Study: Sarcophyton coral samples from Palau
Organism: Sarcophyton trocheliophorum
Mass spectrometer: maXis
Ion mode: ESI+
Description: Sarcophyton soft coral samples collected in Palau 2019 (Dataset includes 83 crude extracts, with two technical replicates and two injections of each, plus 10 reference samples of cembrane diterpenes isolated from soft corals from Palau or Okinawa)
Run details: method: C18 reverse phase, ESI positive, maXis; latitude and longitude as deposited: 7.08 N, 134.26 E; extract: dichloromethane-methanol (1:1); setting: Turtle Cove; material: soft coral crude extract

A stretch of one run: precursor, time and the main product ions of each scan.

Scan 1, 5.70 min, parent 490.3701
[86.068]=1.08, [104.080]=53.76, [105.083]=3.49, [132.078]=16.98, [133.081]=1.22, [490.370]=100.00

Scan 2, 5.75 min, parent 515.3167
[104.080]=9.91, [105.083]=1.03, [132.078]=3.79, [156.016]=0.52, [178.087]=1.15, [185.024]=0.73
[203.033]=1.66, [259.064]=0.87, [359.182]=0.76, [453.282]=0.58, [512.306]=0.62, [513.308]=0.80
[513.348]=0.75, [515.316]=100.00

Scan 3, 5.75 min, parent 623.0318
[98.956]=5.86, [154.988]=13.27, [173.000]=4.40, [234.961]=7.77, [252.973]=13.71, [289.930]=4.02
[325.204]=7.74, [331.943]=8.21, [351.950]=5.74, [393.963]=15.63, [413.969]=9.63, [415.967]=8.87
[455.983]=16.19, [457.977]=4.26, [475.989]=16.40, [477.984]=26.59, [478.985]=4.10, [540.004]=72.75
[541.008]=8.69, [558.013]=25.79, [623.032]=100.00

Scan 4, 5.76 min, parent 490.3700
[81.039]=2.98, [83.056]=2.73, [85.072]=6.94, [95.057]=8.03, [104.080]=53.91, [105.084]=4.46
[107.058]=2.90, [109.075]=5.74, [123.091]=3.17, [132.079]=13.64, [137.108]=1.81, [143.059]=1.89
[147.093]=4.65, [158.087]=1.80, [161.072]=2.44, [185.121]=2.06, [189.084]=1.90, [215.045]=1.91
[221.206]=2.46, [239.221]=22.50, [240.225]=3.05, [257.233]=7.78, [275.244]=2.40, [313.262]=48.58
[314.265]=3.83, [331.268]=4.32, [341.169]=3.12, [357.165]=2.65, [359.179]=4.97, [428.230]=1.90
[432.249]=3.23, [461.275]=4.36, [462.270]=2.71, [487.319]=2.33, [488.267]=1.93, [490.371]=100.00

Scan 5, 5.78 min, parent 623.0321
[98.956]=4.40, [154.988]=15.52, [173.001]=4.68, [234.962]=7.98, [252.973]=13.64, [289.931]=5.72
[290.917]=4.19, [325.203]=7.93, [331.946]=9.67, [351.950]=6.39, [393.963]=16.52, [413.970]=12.94
[415.967]=11.42, [455.984]=16.62, [457.979]=5.10, [475.991]=16.30, [477.985]=31.02, [540.004]=81.48
[541.005]=9.99, [558.016]=26.71, [623.032]=100.00

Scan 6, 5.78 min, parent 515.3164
[93.041]=3.05, [104.080]=15.87, [105.043]=2.36, [107.058]=4.06, [119.059]=4.36, [123.092]=3.37
[132.077]=8.43, [133.077]=2.48, [142.059]=2.65, [147.095]=3.07, [149.073]=3.42, [159.095]=4.96
[161.111]=2.90, [171.094]=2.83, [173.114]=2.88, [175.126]=3.07, [177.072]=2.50, [183.103]=2.65
[203.037]=2.58, [255.075]=2.50, [277.107]=2.46, [323.149]=2.65, [341.167]=4.79, [345.194]=2.40
[357.163]=4.81, [359.181]=2.93, [373.154]=2.68, [375.177]=5.43, [383.206]=2.70, [438.366]=4.02
[457.269]=2.38, [495.276]=2.55, [500.324]=2.75, [513.342]=11.25, [513.393]=5.68, [515.317]=100.00

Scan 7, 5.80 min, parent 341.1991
[70.034]=12.76, [95.021]=14.11, [95.056]=14.48, [105.043]=33.13, [107.058]=19.02, [109.038]=19.45
[119.059]=27.49, [121.077]=26.56, [131.060]=20.00, [133.078]=35.69, [135.092]=21.72, [143.063]=19.08
[145.079]=19.81, [147.095]=16.50, [149.074]=34.18, [157.080]=33.69, [159.095]=26.12, [161.075]=14.23
[161.111]=18.65, [169.078]=20.80, [171.094]=12.39, [173.110]=20.31, [175.090]=21.17, [175.130]=15.45
[177.145]=32.45, [183.096]=27.98, [185.114]=18.84, [187.128]=23.80, [189.085]=13.99, [199.130]=19.08
[211.130]=21.78, [227.164]=15.83, [267.199]=25.51, [285.210]=41.11, [339.184]=29.57, [341.199]=100.00

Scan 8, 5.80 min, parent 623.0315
[154.988]=7.92, [234.961]=3.76, [252.973]=7.54, [289.933]=4.24, [325.204]=7.68, [331.945]=8.48
[351.952]=5.23, [393.963]=16.13, [413.971]=8.77, [415.968]=10.31, [455.983]=13.56, [457.977]=5.39
[475.991]=15.06, [477.986]=28.70, [478.983]=3.59, [540.004]=73.85, [541.006]=8.22, [558.015]=24.98
[623.032]=100.00

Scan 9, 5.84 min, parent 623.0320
[289.931]=3.79, [291.926]=3.81, [323.188]=3.80, [325.202]=4.06, [331.944]=7.58, [351.952]=5.14
[393.964]=14.88, [413.971]=10.23, [415.967]=9.17, [455.983]=12.72, [457.978]=4.37, [475.989]=13.61
[477.986]=25.97, [478.984]=4.00, [540.004]=78.27, [541.008]=9.38, [558.015]=21.95, [623.033]=100.00

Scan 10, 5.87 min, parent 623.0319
[289.930]=6.87, [325.203]=5.92, [331.945]=9.49, [351.950]=5.50, [393.963]=16.94, [413.972]=10.65
[415.966]=10.25, [455.984]=15.48, [457.981]=4.72, [475.990]=18.23, [477.986]=32.56, [540.003]=81.05
[541.006]=9.69, [558.015]=24.98, [623.032]=100.00

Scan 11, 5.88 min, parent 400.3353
[84.999]=100.00, [86.002]=3.91, [95.057]=2.59, [144.079]=13.67, [239.222]=5.29, [341.260]=16.55
[342.263]=3.44, [400.335]=81.15

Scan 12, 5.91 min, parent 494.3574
[86.068]=18.12, [104.080]=80.86, [105.083]=4.57, [124.975]=40.58, [166.042]=8.09, [181.007]=26.29
[184.054]=100.00, [185.058]=6.90, [224.088]=2.94, [240.085]=27.39, [241.090]=2.34, [313.261]=2.91
[423.269]=2.21, [494.356]=75.34

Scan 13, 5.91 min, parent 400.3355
[69.038]=2.06, [84.999]=100.00, [86.003]=3.20, [95.058]=5.76, [105.042]=2.29, [111.056]=2.68
[119.062]=3.66, [121.076]=3.49, [123.057]=2.46, [123.093]=2.75, [133.077]=4.21, [143.063]=2.64
[144.080]=9.89, [155.065]=2.66, [171.098]=2.06, [173.109]=2.02, [175.128]=2.13, [183.099]=2.37
[185.115]=2.09, [197.115]=3.96, [199.094]=2.06, [203.161]=2.02, [208.114]=2.37, [239.219]=6.11
[281.102]=2.21, [281.178]=2.66, [298.206]=2.68, [341.201]=2.54, [341.260]=18.30, [342.261]=2.23
[343.181]=2.25, [359.185]=2.46, [364.173]=2.15, [368.306]=2.68, [398.266]=5.64, [400.335]=72.02

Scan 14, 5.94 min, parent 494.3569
[86.067]=12.85, [95.059]=2.06, [98.956]=2.16, [104.080]=100.00, [105.083]=5.85, [124.976]=27.98
[166.042]=3.11, [181.006]=9.08, [184.054]=88.77, [185.056]=3.89, [240.084]=6.49, [341.167]=3.58
[359.181]=2.67, [494.357]=21.98

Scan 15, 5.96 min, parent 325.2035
[79.023]=6.92, [81.038]=7.73, [91.023]=12.90, [93.042]=9.64, [95.056]=12.42, [105.042]=17.10
[107.059]=7.95, [119.059]=16.02, [121.079]=7.79, [128.040]=7.08, [129.046]=8.66, [131.060]=10.19
[133.076]=12.52, [135.094]=8.22, [143.062]=6.97, [145.077]=13.34, [147.093]=11.33, [156.073]=7.73
[157.078]=12.70, [161.116]=7.08, [171.097]=9.09, [175.088]=10.89, [180.081]=9.75, [181.082]=8.93
[182.091]=7.57, [183.097]=8.28, [189.085]=13.12, [190.091]=9.64, [211.131]=7.19, [213.149]=6.86
[267.200]=7.46, [282.303]=8.28, [291.109]=8.98, [313.173]=8.33, [323.188]=17.59, [325.203]=100.00

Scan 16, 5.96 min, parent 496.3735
[86.068]=14.90, [104.080]=100.00, [105.084]=7.22, [124.975]=20.68, [127.051]=2.30, [166.043]=6.74
[181.007]=8.76, [184.055]=85.30, [185.057]=10.38, [186.060]=2.31, [240.085]=10.86, [478.358]=2.35
[493.318]=2.52, [494.357]=24.85, [496.373]=43.43

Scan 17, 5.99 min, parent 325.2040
[81.039]=8.84, [95.058]=5.84, [105.042]=6.58, [107.060]=8.37, [109.074]=5.04, [119.063]=6.86
[130.977]=3.31, [131.063]=3.99, [133.079]=6.89, [141.002]=3.31, [143.063]=6.74, [145.079]=5.65
[147.090]=3.40, [149.053]=4.17, [149.110]=3.80, [150.048]=3.27, [166.085]=3.27, [171.073]=3.24
[172.075]=3.34, [173.113]=4.73, [175.088]=7.04, [175.133]=3.40, [177.069]=3.71, [180.080]=6.71
[181.088]=11.16, [184.054]=4.20, [189.084]=5.19, [190.095]=12.21, [195.050]=3.37, [199.102]=3.99
[199.127]=3.31, [235.046]=3.59, [282.302]=7.82, [313.174]=3.77, [323.188]=3.83, [325.204]=100.00

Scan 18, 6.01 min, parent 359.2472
[81.041]=3.01, [93.040]=2.98, [95.058]=4.15, [105.044]=2.65, [107.059]=5.91, [119.062]=4.38
[121.076]=5.91, [123.054]=3.18, [141.000]=3.07, [142.060]=3.40, [143.062]=5.04, [145.077]=3.07
[147.058]=4.93, [147.095]=6.02, [149.073]=5.41, [157.079]=4.77, [158.084]=3.09, [159.070]=7.58
[159.095]=7.95, [160.055]=8.50, [169.080]=3.68, [171.099]=3.49, [177.083]=2.87, [182.095]=2.54
[183.096]=2.68, [191.124]=3.68, [193.035]=3.23, [199.130]=4.07, [211.131]=5.60, [213.145]=3.40
[255.045]=2.79, [312.315]=21.39, [313.313]=4.29, [357.197]=10.82, [357.238]=5.24, [359.247]=100.00

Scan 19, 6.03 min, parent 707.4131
[299.152]=18.35, [315.149]=16.27, [317.164]=11.43, [327.183]=17.42, [339.179]=15.34, [341.165]=20.43
[341.198]=32.84, [343.147]=13.44, [343.179]=29.79, [344.185]=13.79, [345.192]=15.16, [353.164]=12.55
[355.179]=46.92, [356.181]=12.19, [357.196]=57.47, [358.197]=12.65, [359.176]=24.41, [359.206]=23.44
[359.239]=18.68, [369.196]=38.35, [371.175]=59.81, [372.182]=25.49, [373.191]=59.08, [374.195]=18.18
[375.204]=34.67, [376.207]=13.40, [387.169]=38.35, [388.175]=13.83, [389.186]=57.76, [390.185]=15.42
[391.203]=18.25, [403.167]=13.94, [405.179]=15.31, [704.388]=23.62, [705.401]=100.00, [707.414]=69.04

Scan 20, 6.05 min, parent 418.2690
[109.021]=1.24, [133.075]=1.16, [136.049]=1.85, [150.067]=4.93, [155.987]=1.01, [198.039]=1.73
[218.136]=22.91, [219.141]=4.66, [273.196]=1.19, [286.200]=3.96, [287.203]=1.39, [354.224]=1.85
[354.267]=49.83, [355.220]=1.56, [355.271]=9.71, [356.267]=1.67, [403.245]=3.06, [418.269]=100.00

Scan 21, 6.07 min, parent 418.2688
[84.931]=1.61, [91.027]=0.96, [109.022]=2.62, [119.058]=1.03, [133.076]=1.99, [135.094]=1.76
[136.052]=4.53, [150.043]=0.99, [150.068]=7.26, [155.990]=1.29, [173.074]=1.10, [204.122]=1.50
[212.051]=1.64, [213.061]=1.57, [218.135]=18.18, [219.140]=6.02, [227.161]=1.11, [286.198]=2.85
[287.205]=1.63, [339.157]=1.75, [343.181]=1.23, [354.267]=35.91, [355.218]=1.04, [355.271]=9.05
[356.279]=2.64, [357.161]=2.36, [357.208]=1.45, [359.187]=1.48, [361.205]=1.02, [375.177]=1.31
[389.153]=1.23, [389.193]=2.64, [393.187]=1.04, [403.246]=4.38, [416.246]=0.99, [418.269]=100.00

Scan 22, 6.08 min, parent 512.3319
[71.054]=10.21, [75.014]=14.33, [85.072]=18.05, [88.010]=40.55, [97.072]=2.98, [98.957]=100.00
[99.089]=4.50, [106.023]=30.76, [113.106]=6.14, [116.968]=3.96, [121.976]=3.05, [127.123]=3.29
[139.988]=2.41, [141.140]=3.32, [154.006]=2.13, [154.989]=76.42, [155.157]=5.09, [155.994]=3.77
[167.985]=5.66, [169.176]=3.55, [173.001]=50.34, [183.192]=2.61, [185.998]=19.06, [210.036]=4.98
[253.272]=3.32, [306.302]=3.76, [324.315]=5.09, [327.315]=40.77, [328.319]=9.26, [402.253]=4.19
[407.285]=15.05, [408.291]=3.52, [425.298]=32.35, [426.299]=9.08, [478.327]=3.79, [509.320]=2.87

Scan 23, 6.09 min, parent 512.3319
[71.054]=12.25, [75.013]=18.08, [85.072]=14.79, [88.010]=40.21, [97.073]=2.77, [98.956]=100.00
[99.089]=4.95, [106.023]=28.27, [111.091]=2.67, [113.106]=3.21, [116.969]=3.06, [127.122]=3.38
[139.986]=2.23, [141.140]=3.51, [154.989]=63.77, [155.992]=2.35, [167.984]=3.43, [169.173]=2.79
[173.001]=37.30, [185.997]=14.64, [210.037]=2.16, [306.305]=3.14, [324.318]=2.26, [327.315]=31.59
[328.320]=9.56, [338.294]=2.59, [402.255]=13.29, [407.285]=13.92, [408.291]=4.35, [425.296]=26.05
[426.301]=7.60

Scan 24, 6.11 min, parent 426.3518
[81.039]=5.69, [84.999]=99.56, [91.027]=4.17, [95.059]=8.95, [99.016]=5.26, [105.042]=7.65
[109.073]=4.03, [111.054]=3.93, [121.076]=7.06, [123.093]=5.16, [133.077]=7.75, [135.093]=12.42
[137.003]=4.14, [138.077]=3.54, [144.080]=15.48, [145.081]=11.90, [153.106]=4.74, [157.080]=5.65
[159.095]=5.09, [171.100]=6.42, [173.113]=5.12, [190.939]=4.03, [211.077]=4.81, [225.147]=3.72
[247.225]=5.02, [265.240]=6.38, [283.177]=3.89, [297.193]=5.12, [324.312]=5.09, [367.182]=7.89
[367.222]=8.81, [367.277]=7.79, [368.276]=4.84, [369.231]=5.55, [389.199]=3.79, [426.351]=100.00

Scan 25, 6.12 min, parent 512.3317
[71.055]=10.07, [75.013]=11.69, [85.071]=21.86, [88.011]=44.82, [98.957]=100.00, [99.089]=3.70
[100.962]=3.38, [104.080]=5.29, [106.023]=29.83, [107.024]=3.09, [116.969]=4.92, [127.121]=3.61
[154.988]=69.43, [167.985]=5.80, [173.000]=36.50, [185.997]=18.76, [253.277]=3.61, [292.288]=7.51
[306.305]=15.77, [307.307]=3.45, [324.316]=22.31, [327.316]=35.33, [328.319]=7.24, [338.298]=16.91
[339.304]=6.23, [402.254]=14.95, [403.258]=3.33, [404.288]=9.62, [407.283]=7.41, [408.286]=4.84
[425.296]=26.86, [426.304]=8.39, [460.314]=3.83, [478.324]=12.83, [479.331]=3.11, [509.319]=4.13

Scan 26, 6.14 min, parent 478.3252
[86.068]=4.64, [95.058]=5.51, [96.052]=30.42, [97.055]=5.90, [109.073]=4.51, [114.064]=28.64
[121.078]=4.04, [131.062]=4.25, [133.077]=4.17, [135.091]=6.08, [145.074]=4.47, [147.096]=3.99
[154.005]=7.77, [154.993]=4.08, [176.031]=4.95, [181.005]=4.86, [184.053]=8.94, [194.041]=8.98
[196.076]=5.82, [250.069]=10.03, [306.305]=96.63, [307.307]=30.08, [308.317]=4.69, [324.316]=100.00
[325.317]=26.56, [326.327]=5.38, [353.296]=3.99, [361.195]=4.82, [364.164]=5.60, [404.286]=48.22
[405.298]=7.55, [460.316]=28.00, [461.319]=10.63, [475.297]=11.29, [476.292]=31.20, [478.325]=52.88

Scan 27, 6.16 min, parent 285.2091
[79.024]=27.42, [81.040]=44.31, [91.026]=31.54, [93.041]=57.03, [95.057]=51.61, [105.043]=74.32
[107.059]=56.49, [109.036]=28.03, [109.074]=41.58, [119.061]=82.32, [121.076]=61.52, [131.061]=74.32
[133.077]=100.00, [135.095]=30.00, [143.063]=47.78, [145.079]=99.56, [147.095]=75.05, [157.079]=73.68
[159.095]=92.87, [161.074]=36.21, [161.112]=43.60, [169.080]=36.25, [171.096]=76.61, [173.112]=44.31
[175.092]=38.35, [175.128]=28.64, [183.096]=44.43, [185.114]=55.27, [189.143]=33.18, [197.115]=53.03
[199.130]=32.59, [211.130]=51.51, [225.147]=29.39, [227.163]=63.04, [267.196]=46.68, [285.209]=59.52

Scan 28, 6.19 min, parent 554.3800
[86.067]=7.56, [104.080]=48.36, [105.083]=2.64, [124.975]=18.01, [166.042]=3.63, [181.007]=24.88
[182.009]=2.68, [184.054]=22.84, [240.085]=51.71, [241.088]=5.15, [258.096]=100.00, [259.100]=9.84
[326.127]=2.41, [520.374]=47.51, [521.377]=14.51, [522.377]=2.07

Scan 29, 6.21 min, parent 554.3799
[86.067]=12.41, [104.080]=49.58, [105.082]=2.53, [124.975]=18.44, [165.011]=3.18, [166.042]=6.43
[181.006]=26.46, [184.054]=25.83, [224.089]=54.20, [225.091]=6.05, [240.084]=47.14, [241.089]=5.23
[258.096]=100.00, [259.099]=8.51, [268.081]=2.85, [286.092]=5.23, [312.112]=4.34, [326.132]=2.68
[397.345]=2.65, [513.319]=2.41, [517.317]=2.16, [520.372]=35.42, [521.374]=15.11, [522.386]=3.81
[554.380]=6.07

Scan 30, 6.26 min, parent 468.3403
[75.013]=4.60, [85.072]=2.90, [98.956]=20.04, [123.991]=3.44, [142.004]=6.14, [154.989]=11.59
[173.000]=9.39, [294.304]=100.00, [295.307]=17.76, [312.316]=25.59, [313.318]=4.65, [327.315]=6.96
[328.322]=2.01, [392.282]=5.09, [407.160]=4.40, [409.158]=2.38, [425.297]=8.75, [448.312]=5.12
[466.325]=7.12
